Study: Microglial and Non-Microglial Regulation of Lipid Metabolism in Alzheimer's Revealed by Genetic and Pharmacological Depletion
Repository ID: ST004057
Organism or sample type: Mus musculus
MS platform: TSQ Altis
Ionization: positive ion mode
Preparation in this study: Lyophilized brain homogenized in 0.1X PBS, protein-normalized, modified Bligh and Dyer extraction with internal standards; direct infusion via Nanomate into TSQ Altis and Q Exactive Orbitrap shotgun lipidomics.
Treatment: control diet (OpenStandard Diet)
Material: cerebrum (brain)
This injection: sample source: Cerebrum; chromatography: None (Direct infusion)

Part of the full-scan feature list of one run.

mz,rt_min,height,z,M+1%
949.6,6.40,2.3e5,1,62
718.7,6.40,2.2e5,-,-
777.0,6.40,2.2e5,-,-
644.1,6.40,1.5e5,-,-
621.3,6.40,1.5e5,-,-
719.2,6.40,1.4e5,-,-
873.7,6.40,1.4e5,-,-
700.5,6.41,4.5e5,-,-
756.7,6.41,2.6e5,-,-
657.9,6.41,1.2e5,-,-
782.6,6.43,3.6e6,1,30
781.6,6.43,1.3e6,-,-
607.2,6.43,1.7e5,-,-
606.4,6.43,1.5e5,-,-
722.6,6.44,6.0e5,-,-
721.7,6.44,4.0e5,-,-
750.5,6.44,2.2e5,-,-
956.7,6.45,1.6e5,-,-
663.4,6.45,1.5e5,-,-
727.8,6.45,1.3e5,-,-
712.6,6.47,5.1e5,-,-
711.5,6.47,2.8e5,-,-
613.4,6.47,1.8e5,-,-
748.3,6.47,1.6e5,-,-
729.0,6.47,1.3e5,-,-
658.7,6.47,1.2e5,-,-
990.8,6.48,4.1e5,1,55
633.7,6.48,3.9e5,-,-
820.7,6.48,2.7e5,-,-
827.6,6.48,1.7e5,-,-
618.9,6.48,1.3e5,-,-
819.6,6.49,2.5e5,-,-
617.4,6.49,1.6e5,-,-
673.9,6.49,1.5e5,-,-
647.7,6.49,1.3e5,-,-
654.5,6.49,1.2e5,-,-
863.0,6.51,3.7e5,-,-
848.0,6.51,1.8e5,-,-
913.5,6.51,1.6e5,-,-
672.8,6.51,1.4e5,-,-
826.8,6.51,1.3e5,-,-
664.4,6.51,1.3e5,-,-
607.4,6.52,2.3e5,-,-
608.3,6.52,2.0e5,-,-
668.9,6.52,1.4e5,-,-
745.3,6.52,1.4e5,1,75
689.5,6.52,1.4e5,-,-
992.8,6.52,1.3e5,-,-
710.5,6.53,6.6e5,-,-
614.8,6.53,1.4e5,-,-
712.3,6.53,1.4e5,-,-
691.4,6.55,2.5e5,-,-
720.9,6.55,1.3e5,-,-
677.3,6.55,1.3e5,-,-
669.4,6.56,1.9e6,1,30
668.5,6.56,7.3e5,-,-
667.3,6.56,2.6e5,-,-
667.9,6.56,2.5e5,-,-
829.3,6.56,1.6e5,-,-
627.4,6.57,2.5e5,1,65
625.4,6.57,2.4e5,1,47
747.5,6.59,9.4e5,1,48
746.6,6.59,4.6e5,-,-
730.8,6.59,1.5e5,-,-
919.9,6.60,2.2e5,-,-
920.5,6.60,2.0e5,-,-
703.5,6.60,1.5e5,-,-
617.2,6.60,1.4e5,-,-
869.6,6.61,4.9e5,1,50
868.7,6.61,1.6e5,-,-
912.7,6.63,3.0e5,-,-
913.8,6.63,2.9e5,-,-
912.1,6.63,2.1e5,-,-
643.6,6.63,1.6e5,-,-
989.0,6.63,1.4e5,-,-
705.4,6.64,3.4e5,1,43
704.8,6.64,2.2e5,1,28
710.9,6.64,1.5e5,-,-
638.4,6.65,3.9e5,-,-
639.4,6.65,3.2e5,1,38
917.3,6.65,2.2e5,-,-
747.9,6.65,1.7e5,-,-
917.9,6.65,1.4e5,1,92
613.1,6.65,1.3e5,-,-
697.6,6.67,1.7e5,-,-
743.9,6.67,1.7e5,-,-
660.0,6.67,1.3e5,-,-
831.7,6.68,1.0e6,1,82
830.7,6.68,7.3e5,-,-
688.6,6.68,1.4e5,-,-
844.5,6.68,1.4e5,1,77
685.7,6.68,1.3e5,-,-
846.9,6.68,1.3e5,-,-
810.5,6.69,1.3e6,-,-
809.5,6.69,1.0e6,-,-
960.9,6.69,1.5e5,-,-
737.6,6.71,1.2e6,-,-
985.8,6.71,4.0e5,-,-
778.8,6.71,2.4e5,-,-
984.6,6.71,1.8e5,-,-
889.7,6.72,2.7e5,-,-
771.9,6.72,1.4e5,-,-
603.1,6.72,1.3e5,-,-
630.5,6.73,3.2e5,-,-
632.5,6.73,2.9e5,-,-
939.8,6.73,2.3e5,-,-
938.0,6.73,1.6e5,-,-
721.6,6.73,1.5e5,-,-
864.5,6.75,4.0e5,-,-
863.6,6.75,4.0e5,-,-
751.3,6.75,1.9e5,-,-
712.6,6.76,7.4e5,-,-
713.5,6.76,7.3e5,-,-
944.6,6.76,2.7e5,1,95
715.4,6.76,2.4e5,-,-
943.9,6.76,1.7e5,-,-
881.7,6.76,1.3e5,-,-
641.8,6.76,1.3e5,-,-
785.6,6.77,6.8e5,-,-
659.1,6.77,1.4e5,-,-
609.4,6.79,4.3e5,-,-
661.6,6.79,3.4e5,-,-
887.7,6.79,2.6e5,-,-
887.3,6.79,1.7e5,-,-
779.4,6.80,2.3e5,-,-
661.2,6.80,1.5e5,-,-
619.1,6.80,1.4e5,-,-
844.8,6.80,1.3e5,-,-
748.8,6.80,1.3e5,-,-
653.5,6.81,7.3e5,1,44
652.5,6.81,4.3e5,-,-
779.6,6.81,3.2e5,-,-
805.3,6.83,3.9e5,-,-
805.8,6.83,2.3e5,-,-
623.1,6.83,1.4e5,-,-
656.4,6.83,1.3e5,-,-
836.7,6.84,7.5e5,1,57
633.9,6.84,1.7e5,-,-
763.4,6.85,2.1e5,-,-
729.6,6.87,6.5e5,-,-
603.5,6.87,5.2e5,-,-
801.6,6.87,5.0e5,-,-
850.5,6.88,7.1e5,-,-
851.2,6.88,1.6e5,-,-
715.7,6.88,1.5e5,-,-
925.8,6.88,1.5e5,1,64
925.2,6.88,1.5e5,-,-
802.1,6.89,2.3e5,-,-
989.0,6.89,1.7e5,-,-
882.5,6.89,1.4e5,-,-
759.6,6.91,7.4e5,-,-
758.6,6.91,6.9e5,-,-
645.4,6.92,7.2e5,1,29
720.5,6.92,4.5e5,-,-
930.2,6.92,2.1e5,-,-
910.4,6.93,5.2e5,-,-
909.5,6.93,4.4e5,-,-
911.8,6.93,2.5e5,-,-
941.6,6.96,3.1e5,-,-
827.7,6.97,6.4e5,-,-
